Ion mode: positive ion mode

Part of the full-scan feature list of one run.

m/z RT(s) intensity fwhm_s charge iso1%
789.082 251 4.2e3 3 - -
661.570 251 4.2e3 2 - -
797.886 251 4.1e3 2 - -
654.728 251 4.0e3 2 - -
675.255 252 6.8e3 3 - -
581.221 252 6.6e3 2 - -
581.358 252 6.4e3 2 - -
581.929 252 6.3e3 2 - -
581.791 252 5.0e3 2 - -
582.635 252 4.6e3 1 - -
580.653 252 4.3e3 2 - -
675.414 252 4.1e3 2 2 93
578.785 252 3.8e3 2 - -
587.651 252 6.8e3 2 - -
587.798 252 5.7e3 2 - -
213.146 252 5.6e3 2 - -
575.501 252 5.3e3 2 - -
582.067 252 4.8e3 2 - -
682.419 252 4.8e3 2 - -
587.511 252 4.7e3 2 - -
689.925 252 4.4e3 2 - -
674.256 252 4.2e3 2 3 107
586.805 252 4.0e3 2 - -
586.946 252 3.9e3 2 - -
588.076 252 3.9e3 2 - -
593.804 252 5.2e3 2 - -
594.648 252 4.4e3 2 - -
689.763 252 4.4e3 2 - -
861.737 253 7.0e3 2 2 80
861.986 253 6.5e3 2 - -
600.097 253 4.4e3 2 - -
471.183 253 1.6e4 2 1 20
357.137 253 4.8e3 3 - -
261.110 254 7.6e3 2 - -
226.182 254 5.6e3 2 - -
382.154 254 6.9e3 2 - -
307.181 255 4.0e3 2 - -
236.999 255 5.5e3 6 - -
356.075 256 3.9e3 2 - -
282.907 256 3.9e3 5 - -
470.136 257 8.3e3 2 - -
472.134 257 7.4e3 2 - -
439.164 257 6.2e3 3 - -
202.217 257 1.6e4 2 1 13
290.074 258 1.1e4 4 - -
279.092 258 8.2e3 14 - -
292.073 258 5.2e3 4 - -
236.999 259 5.1e3 5 - -
262.110 259 6.9e3 3 - -
353.227 259 4.6e3 3 - -
176.555 260 4.1e3 38 - -
199.182 261 2.6e4 2 1 12
262.239 261 1.3e4 3 - -
237.002 262 4.9e3 4 - -
257.975 262 4.0e3 12 - -
400.255 262 5.8e3 3 - -
886.755 262 4.5e3 2 - -
886.504 262 4.0e3 2 - -
412.284 263 1.2e4 2 1 31
430.293 263 8.6e3 2 - -
229.139 263 4.2e3 6 - -
504.264 263 4.1e3 2 - -
226.218 264 4.4e3 3 - -
244.225 264 4.4e3 2 - -
163.075 264 4.0e3 3 - -
216.098 265 6.3e3 2 - -
210.186 266 4.7e3 3 - -
416.246 267 6.9e3 5 - -
400.252 267 6.6e3 3 1 23
82.014 267 6.4e3 263 - -
126.995 267 5.0e3 8 - -
232.927 269 8.3e3 88 - -
241.980 271 2.1e4 3 - -
188.919 271 1.4e4 1 - -
316.054 271 1.2e4 2 - -
273.955 271 6.9e3 9 - -
100.112 271 4.9e3 2 - -
272.933 271 8.6e3 11 - -
236.999 272 5.6e3 12 - -
261.110 272 5.6e3 3 - -
181.123 272 4.6e3 3 - -
218.151 272 6.3e3 103 - -
255.945 273 1.5e4 41 - -
208.943 273 6.7e3 170 - -
177.955 273 5.1e3 4 - -
279.092 274 8.7e3 7 - -
557.219 274 7.5e3 2 1 31
416.245 274 5.4e3 3 - -
272.936 275 8.6e3 12 - -
287.173 276 9.0e3 2 - -
261.110 277 4.3e3 12 - -
367.136 278 7.8e3 3 - -
257.979 278 4.0e3 12 - -
272.933 278 8.4e3 4 - -
250.177 278 1.1e4 7 1 17
282.903 280 3.8e3 14 - -
279.092 280 1.1e4 11 - -
301.074 280 4.9e3 51 1 22
255.942 281 1.3e4 2 - -
272.936 282 8.2e3 3 - -
237.002 282 5.2e3 7 - -
271.188 282 1.2e4 3 1 12
247.176 283 5.8e3 3 - -
256.954 284 3.8e3 12 - -
292.153 284 2.2e4 3 1 17
260.166 284 9.5e3 2 - -
147.036 285 4.8e3 165 - -
418.262 285 1.1e4 2 1 24
156.041 285 1.1e4 246 - -
176.554 285 4.4e3 96 - -
236.999 286 6.2e3 5 - -
158.961 286 1.1e4 170 - -
382.381 286 6.5e3 2 1 22
359.289 287 5.5e3 2 - -
260.169 287 1.5e4 3 - -
126.991 288 5.5e3 34 - -
257.979 288 3.9e3 8 - -
279.096 290 8.3e3 3 - -
353.158 290 5.0e3 3 - -
255.010 290 3.9e3 14 - -
229.142 291 3.9e3 2 - -
418.261 291 9.2e3 3 - -
309.130 292 1.4e4 3 - -
272.936 292 8.8e3 14 - -
279.096 293 8.7e3 3 1 20
350.138 294 4.3e3 3 - -
288.287 294 4.1e3 2 - -
414.299 294 1.2e4 3 1 29
236.999 295 5.4e3 6 - -
219.899 295 3.9e3 55 - -
237.002 297 5.3e3 4 - -
786.598 298 4.2e3 8 - -
344.217 298 4.1e3 3 - -
279.092 298 8.1e3 7 1 21
288.291 299 7.6e3 2 - -
385.308 299 6.7e3 2 - -
245.080 299 6.3e3 3 - -
236.999 299 5.2e3 12 - -
88.952 301 2.1e4 2 - -
188.920 301 1.4e4 2 - -
316.054 301 1.1e4 2 - -
231.908 301 9.0e3 82 - -
100.112 301 6.1e3 2 - -
77.039 301 5.6e3 1 - -
319.195 301 5.4e3 2 - -
192.940 301 4.6e3 3 - -
273.951 301 4.6e3 6 - -
229.143 301 4.0e3 2 - -
414.299 301 1.7e4 2 1 25
184.002 301 1.5e4 252 - -
272.933 301 9.0e3 3 - -
255.945 301 1.6e4 81 - -
229.139 301 3.9e3 17 - -
272.260 302 7.9e3 2 - -
260.238 302 4.1e3 3 - -
279.092 303 8.6e3 6 - -
237.002 303 5.0e3 6 - -
272.936 304 8.6e3 7 - -
465.346 305 5.2e3 2 1 30
112.978 305 1.3e4 262 - -
244.264 306 4.4e3 2 - -
320.103 306 6.7e3 3 - -
535.204 306 2.2e4 2 1 23
318.107 307 1.2e4 3 - -
254.249 308 2.6e4 2 1 16
185.115 309 7.6e3 137 - -
279.092 310 8.6e3 5 - -
348.993 310 7.5e3 4 1 10
251.000 310 3.9e3 3 - -
348.989 310 7.2e3 4 1 11
282.903 310 4.1e3 17 - -
274.182 311 4.3e3 2 - -
229.142 311 4.0e3 3 - -
272.936 311 8.6e3 3 - -
419.241 311 4.4e3 2 - -
256.299 312 7.2e3 3 - -
289.104 312 4.3e3 3 - -
256.954 312 4.0e3 37 - -
410.410 312 5.2e3 3 - -
228.267 312 5.8e3 3 - -
230.246 313 2.8e4 3 1 15
230.249 313 2.3e4 3 1 18
228.270 313 6.0e3 4 - -
279.096 314 8.6e3 3 - -
279.092 316 8.5e3 3 - -
272.936 316 8.5e3 3 - -
238.216 316 6.2e3 3 - -
846.856 317 5.2e3 3 - -
839.459 317 9.5e3 3 - -
839.660 317 7.9e3 3 - -
839.259 317 7.2e3 3 1 25
847.054 317 5.7e3 3 - -
839.864 317 5.4e3 3 - -
847.250 317 4.8e3 3 - -
236.999 317 4.8e3 5 - -
225.911 317 4.0e3 61 - -
237.002 318 5.4e3 6 - -
126.991 318 5.3e3 12 - -
229.139 318 3.9e3 9 - -
272.933 319 9.1e3 3 - -
174.128 319 2.4e4 3 1 13
320.256 319 2.2e4 2 1 19
280.438 319 1.1e4 2 - -
279.096 319 9.1e3 4 - -
250.252 319 5.4e3 3 - -
262.252 319 4.8e3 2 - -
324.235 320 1.3e4 2 1 20
225.911 323 4.0e3 7 - -
282.903 323 4.2e3 15 - -
453.166 324 7.5e3 3 - -
415.214 325 7.9e3 3 1 29
126.990 325 5.2e3 39 - -
437.193 325 2.4e4 3 1 24
453.171 325 7.3e3 3 1 25
438.193 325 5.6e3 3 1 20
370.294 326 4.3e3 1 - -
429.369 326 2.5e4 3 1 23
268.264 326 1.2e4 2 - -
346.199 327 2.0e4 3 1 19
238.112 327 2.8e4 3 2 26
159.076 327 8.5e3 3 - -
476.220 327 2.7e4 3 1 42
325.138 327 9.0e3 3 1 13
307.129 327 7.9e3 3 1 17
521.215 327 5.0e3 3 - -
229.139 328 4.1e3 5 - -
279.092 329 8.9e3 9 - -
237.002 329 4.5e3 5 - -
370.295 329 5.5e3 2 - -
337.234 329 5.4e3 6 1 18
395.327 329 3.9e3 3 - -
73.532 329 4.8e3 223 - -
293.209 330 7.2e3 3 - -
468.309 330 1.1e4 3 1 27
362.889 331 2.7e4 2 - -
88.952 331 2.1e4 2 - -
198.941 331 1.8e4 1 - -
188.920 331 1.5e4 1 - -
316.056 331 1.4e4 2 - -
318.877 331 1.2e4 2 - -
273.958 331 6.0e3 3 - -
100.111 331 4.3e3 1 - -
255.942 331 1.4e4 10 - -
239.966 331 9.2e3 50 - -
457.228 331 4.1e3 3 - -
539.209 331 1.4e4 3 1 23
272.936 331 8.8e3 14 - -
300.289 332 8.4e3 3 1 21
258.278 332 5.3e3 3 - -
272.933 332 8.2e3 13 - -
531.268 332 8.7e3 2 1 24
272.200 333 1.9e4 3 1 18
459.377 333 7.6e3 3 1 30
147.035 335 4.4e3 44 - -
348.300 335 4.9e3 2 - -
455.382 335 9.3e3 3 - -
627.533 335 5.6e3 49 - -
237.002 336 4.9e3 2 - -
426.260 336 1.0e4 3 1 23
264.268 337 4.8e3 3 - -
282.903 337 4.2e3 11 - -
382.314 337 1.7e4 3 1 22
175.132 337 8.0e3 3 - -
490.288 337 1.1e4 3 1 23
295.607 337 4.6e3 3 2 30
253.633 338 2.7e4 3 2 22
552.260 338 7.4e3 3 1 29
254.131 338 6.8e3 3 - -
263.201 339 1.4e4 3 - -
452.277 340 2.8e4 2 1 20
311.257 340 1.7e4 3 1 17
447.181 340 5.8e3 3 - -
245.615 340 5.7e3 3 2 23
350.254 340 5.5e3 5 1 28
500.276 340 8.1e3 3 1 26
474.255 340 3.9e3 3 1 28
516.306 341 4.9e3 3 1 26
266.638 341 1.4e4 3 1 8
542.322 341 6.7e3 2 1 29
229.142 341 4.0e3 3 - -
236.999 342 4.8e3 7 - -
476.278 343 6.8e3 3 - -
306.296 343 4.5e3 3 - -
252.269 343 2.1e4 3 1 19
282.583 343 1.6e4 2 - -
264.268 343 1.6e4 3 - -
384.241 343 6.2e3 2 - -
609.232 344 1.1e4 4 1 23
593.265 344 6.2e3 4 1 33
305.120 344 7.3e3 4 2 29
278.638 344 3.9e3 2 - -
81.521 344 2.4e4 185 - -
518.323 344 1.2e4 3 1 28
553.276 344 1.0e4 5 1 27
149.059 345 9.8e3 3 - -
272.936 345 6.9e3 4 - -
496.264 346 7.0e3 3 1 21
416.337 346 7.5e3 3 1 26
311.258 346 2.7e4 3 1 17
434.265 346 2.7e4 3 1 24
452.491 346 2.1e4 2 - -
410.265 346 8.8e3 3 1 23
429.170 346 6.1e3 3 1 22
471.251 346 4.3e3 2 2 50
242.285 347 2.5e4 3 1 16
470.198 347 6.0e3 3 - -
374.319 347 5.4e3 4 - -
431.212 347 5.0e3 3 - -
231.907 347 5.3e3 5 - -
264.587 347 3.9e3 3 - -
492.276 348 4.5e3 2 2 58
308.615 348 1.2e4 3 - -
258.650 348 8.4e3 3 2 43
476.312 348 5.0e3 2 - -
317.110 348 4.1e3 2 2 49
578.276 348 2.2e4 3 1 28
595.265 348 7.4e3 3 1 22
300.626 348 4.8e3 3 1 26
309.121 348 4.2e3 3 - -
304.300 349 1.7e4 3 1 22
255.193 350 2.3e4 3 - -
482.324 350 1.3e4 3 1 23
258.278 350 1.1e4 3 - -
231.910 350 5.5e3 3 - -
277.236 351 7.1e3 2 - -
322.295 351 5.5e3 3 1 23
256.299 351 5.8e3 3 1 21
603.529 351 3.9e3 4 - -
343.245 352 1.7e4 3 1 18
511.156 352 1.6e4 3 1 26
321.262 352 1.1e4 3 - -
527.130 352 1.1e4 3 1 24
245.615 352 5.7e3 3 - -
284.295 352 9.5e3 3 1 21
659.247 352 4.8e3 5 1 33
236.999 352 4.5e3 16 - -
494.554 353 5.8e3 2 - -
478.293 353 2.7e4 3 1 24
337.273 353 1.4e4 3 1 23
415.353 353 1.2e4 3 1 28
526.292 353 8.8e3 3 1 27
473.193 353 4.9e3 2 - -
605.549 353 6.3e3 106 - -
125.086 354 4.2e3 9 - -
361.273 354 1.7e4 4 1 24
61.008 354 8.2e3 224 - -
497.198 354 5.6e3 3 1 23
524.273 354 4.2e3 3 1 31
272.936 354 7.0e3 4 - -
542.320 354 6.3e3 3 1 29
568.333 354 5.1e3 3 1 37
270.622 354 4.7e3 3 - -
279.647 355 1.5e4 3 2 28
566.319 355 4.0e3 3 - -
291.646 356 1.2e4 3 2 32
291.196 356 4.7e3 3 - -
442.350 356 4.4e3 3 1 29
370.354 356 4.7e3 54 - -
260.638 358 1.1e4 3 - -
237.002 358 4.7e3 4 - -
503.185 358 6.0e3 1 - -
521.201 358 4.7e3 3 - -
548.275 358 4.3e3 3 - -
369.351 358 1.6e4 81 - -
282.621 358 4.4e3 2 - -
303.648 359 1.4e4 3 2 33
635.248 359 5.5e3 6 1 27
302.215 359 5.3e3 3 - -
266.638 359 4.0e3 2 - -
337.273 360 1.8e4 4 1 22
516.239 360 1.7e4 3 1 23
460.278 360 1.1e4 3 1 26
590.318 360 8.8e3 3 1 29
579.290 360 7.4e3 5 1 27
350.316 360 5.2e3 3 1 23
619.281 360 5.1e3 5 1 30
500.272 360 2.0e4 2 1 26
479.187 360 2.0e4 3 - -
524.273 360 1.7e4 3 - -
497.197 360 1.7e4 3 1 22
270.625 360 1.4e4 4 - -
540.238 360 1.2e4 3 - -
279.092 360 1.0e4 46 - -
478.514 360 8.3e3 2 - -
484.280 360 7.8e3 2 1 21
455.187 360 7.6e3 3 - -
502.522 360 4.8e3 2 - -
250.634 360 4.1e3 2 - -
659.249 360 2.5e4 4 - -
258.623 360 2.1e4 4 - -
361.272 360 1.6e4 4 1 22
457.399 360 1.1e4 3 1 26
349.101 360 6.0e3 5 - -
198.939 361 1.4e4 1 - -
188.919 361 1.4e4 1 - -
318.878 361 1.2e4 1 - -
101.950 361 1.1e4 1 - -
231.909 361 9.8e3 17 - -
319.197 361 9.4e3 1 - -
316.052 361 8.6e3 1 - -
